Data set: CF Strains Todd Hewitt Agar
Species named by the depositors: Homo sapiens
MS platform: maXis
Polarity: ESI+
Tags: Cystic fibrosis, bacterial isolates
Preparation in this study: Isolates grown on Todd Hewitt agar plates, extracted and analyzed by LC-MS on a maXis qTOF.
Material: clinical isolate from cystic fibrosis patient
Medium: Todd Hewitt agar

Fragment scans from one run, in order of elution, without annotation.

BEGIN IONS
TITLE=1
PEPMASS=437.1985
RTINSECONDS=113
86.0677 120
102.0557 74
104.0536 103
118.1527 102
124.0346 80
130.0504 77
136.0786 76
147.0796 179
169.0637 91
189.0854 152
195.0129 80
197.1371 76
200.1387 94
203.1042 209
213.1210 204
227.1055 164
230.1100 87
244.1283 999
253.8932 79
256.1004 77
258.0565 79
258.1044 76
272.1774 79
276.1193 81
285.1504 83
297.0732 87
306.0241 74
317.0941 107
343.2003 77
350.1513 74
353.9821 87
362.8979 74
373.1935 77
415.7451 77
420.8150 88
425.1815 85
END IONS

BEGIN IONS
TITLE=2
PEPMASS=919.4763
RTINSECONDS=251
89.9822 251
117.0315 247
120.0856 266
126.0551 243
159.0929 228
183.1479 232
216.1081 232
229.1537 323
230.1127 254
242.1875 273
243.1394 235
262.1341 254
302.1407 277
326.1419 247
360.2287 308
447.2170 239
448.0413 266
453.2643 228
468.3330 281
530.2644 232
554.2686 399
574.8010 228
594.3208 235
639.3584 308
667.3615 520
668.3571 338
699.2216 239
808.4410 235
812.3795 266
814.4572 494
816.4369 372
820.9864 232
828.3663 479
850.4318 232
887.6364 258
919.4739 999
END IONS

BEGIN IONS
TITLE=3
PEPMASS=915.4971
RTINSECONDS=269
112.1313 79
121.0287 81
147.0778 80
186.1356 83
186.1682 84
187.1174 94
195.8993 106
213.0827 79
227.1162 95
229.1537 222
245.1276 133
252.1413 88
288.1909 85
289.1561 175
303.0544 92
312.2664 80
337.2528 88
342.1771 91
378.9578 79
383.2310 999
384.2331 317
386.2077 104
395.2154 91
399.1990 271
427.2251 79
458.1421 80
505.2865 95
533.3548 84
576.3325 88
627.3571 289
628.3576 198
629.3581 121
854.4781 84
882.4980 91
913.4524 84
915.5087 180
END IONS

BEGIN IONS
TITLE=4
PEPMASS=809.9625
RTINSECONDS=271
110.0528 125
199.1178 111
199.1768 119
213.1200 96
229.1448 98
300.1649 108
327.2020 102
329.6770 110
346.1861 96
350.1774 125
356.2184 123
360.1902 999
361.1993 223
385.2530 194
417.1975 106
421.1617 119
444.0619 96
457.0282 111
458.1977 121
458.7680 117
459.2588 144
477.9851 102
563.3259 100
565.3377 98
570.1074 96
573.3586 102
604.6479 100
614.7939 104
618.7979 110
680.4062 104
695.4641 110
704.5842 115
721.0262 110
796.2346 125
806.4289 136
807.3574 123
END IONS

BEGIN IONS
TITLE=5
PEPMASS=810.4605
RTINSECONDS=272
116.0724 107
147.0755 118
159.1008 106
186.1249 98
199.0815 82
213.1278 103
229.1311 92
229.1582 121
230.1222 95
231.0942 92
244.1316 81
253.1211 96
301.2267 110
312.1964 117
340.2056 98
360.1920 999
360.3011 101
361.1958 193
362.1865 95
363.2011 86
428.7101 82
459.2562 176
460.2627 79
471.1949 115
556.0179 89
577.3070 86
585.3448 92
610.3303 81
631.3674 95
638.2338 89
676.3214 93
731.8710 87
735.0690 98
749.3013 93
754.3869 81
807.9396 95
END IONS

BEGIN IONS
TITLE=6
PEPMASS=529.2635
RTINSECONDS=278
91.0526 39
130.0656 158
183.1476 43
189.9104 39
195.1502 41
196.0519 47
203.0950 47
205.0886 45
210.9922 41
218.1366 39
225.0980 42
227.1176 672
228.1218 168
229.1216 50
229.1517 91
230.1485 54
243.1596 40
255.1118 999
256.1195 128
257.1198 62
260.1132 41
262.9873 40
283.0227 51
283.1064 322
284.1127 92
301.1222 44
326.1325 51
328.0558 40
331.1069 45
334.7013 40
335.1961 50
383.0116 43
383.0622 49
404.9080 41
431.3098 42
445.2091 51
END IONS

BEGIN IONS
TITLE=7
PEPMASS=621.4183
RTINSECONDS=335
104.0516 139
132.1032 98
136.0763 118
151.0060 200
151.0362 133
183.1105 104
260.0786 126
274.1158 109
296.9532 157
297.8892 98
310.1974 122
337.0813 102
356.9053 131
376.0418 104
378.9928 146
407.0922 139
422.9709 109
435.2337 135
436.1798 98
444.7030 131
451.9891 113
458.0146 102
459.1172 133
461.9755 102
477.0294 128
486.2302 152
487.5329 146
496.9802 135
513.8055 111
526.4907 111
529.1122 133
535.3309 135
582.7598 146
589.7052 98
610.2430 115
621.4166 999
END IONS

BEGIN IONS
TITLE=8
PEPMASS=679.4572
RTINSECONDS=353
95.0876 107
115.0421 64
120.0813 98
131.0063 81
149.0199 92
193.9092 78
233.1654 80
242.1937 72
246.9939 87
253.1711 141
262.0922 80
292.2204 80
318.9015 74
327.1546 92
378.9496 78
385.9120 80
393.9000 74
444.1952 98
447.0151 83
452.9779 89
453.0329 67
453.1937 75
461.7569 67
465.0134 93
467.2194 97
475.0768 83
483.5110 74
507.6857 86
514.1697 67
521.1576 93
530.1315 67
563.0844 72
590.8247 64
602.9860 72
604.8423 97
679.4565 999
END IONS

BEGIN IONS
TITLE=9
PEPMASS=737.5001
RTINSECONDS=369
136.0299 83
143.9103 128
151.0093 104
208.0692 112
211.0909 112
234.1198 81
250.7795 122
267.0494 100
283.0574 81
293.9906 89
323.0904 87
323.2190 81
325.0622 99
327.3349 122
335.2334 87
339.4065 87
353.2156 93
367.7612 142
437.1890 199
438.2046 112
447.9409 99
453.1512 104
453.1861 160
455.8177 104
492.0467 124
503.8060 89
517.2944 106
518.8192 81
525.9799 81
563.0615 91
565.9001 91
570.0075 104
611.0239 116
620.3167 81
624.0654 85
737.5054 999
END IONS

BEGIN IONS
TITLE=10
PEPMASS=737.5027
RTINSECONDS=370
130.0866 87
130.9985 181
131.1089 96
140.0659 74
175.1346 84
199.1768 88
202.1165 82
206.0840 80
222.0667 97
234.1777 67
241.1804 94
257.1408 96
270.1772 79
289.0928 97
323.2620 73
369.0778 73
414.9754 80
437.1915 223
438.2014 243
438.2873 77
459.0236 71
466.2968 76
469.0697 77
473.0477 80
473.2596 90
475.1036 80
479.9342 70
481.5774 85
511.0336 85
557.4530 88
569.2344 94
577.9279 71
629.0666 70
655.9328 93
726.0580 74
737.5020 999
END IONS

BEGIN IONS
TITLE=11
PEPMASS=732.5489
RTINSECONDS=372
77.0304 118
107.0311 107
117.0894 109
129.1156 100
132.1008 94
175.1291 90
175.1554 103
187.1403 150
206.0865 88
232.1649 133
233.1807 109
254.1432 90
268.9693 130
293.9937 96
298.1050 107
299.1528 96
314.3238 90
318.3481 103
344.1642 107
356.9913 131
437.1948 999
437.2461 186
438.1956 128
440.2047 105
475.6839 130
501.9510 120
527.4713 160
530.0449 90
570.2444 96
573.4484 115
591.5375 92
597.2836 92
605.2094 103
613.9654 92
637.0184 105
697.2573 92
END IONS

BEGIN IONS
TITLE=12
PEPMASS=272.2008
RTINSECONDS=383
66.0730 96
100.9422 96
103.0563 109
123.1197 80
130.0616 82
131.0019 86
143.0840 83
145.0836 74
146.0694 101
155.0645 82
158.0593 91
159.0691 796
160.9717 80
165.0120 94
166.0632 88
168.0803 85
171.8224 80
171.9189 112
172.0746 823
173.0785 149
174.0917 82
175.0580 86
180.0007 85
184.0746 347
185.0793 162
186.0830 82
188.0678 74
190.9589 99
200.0221 122
211.1603 98
214.1199 99
216.0441 80
226.2453 82
228.9685 90
270.1868 234
272.2017 999
END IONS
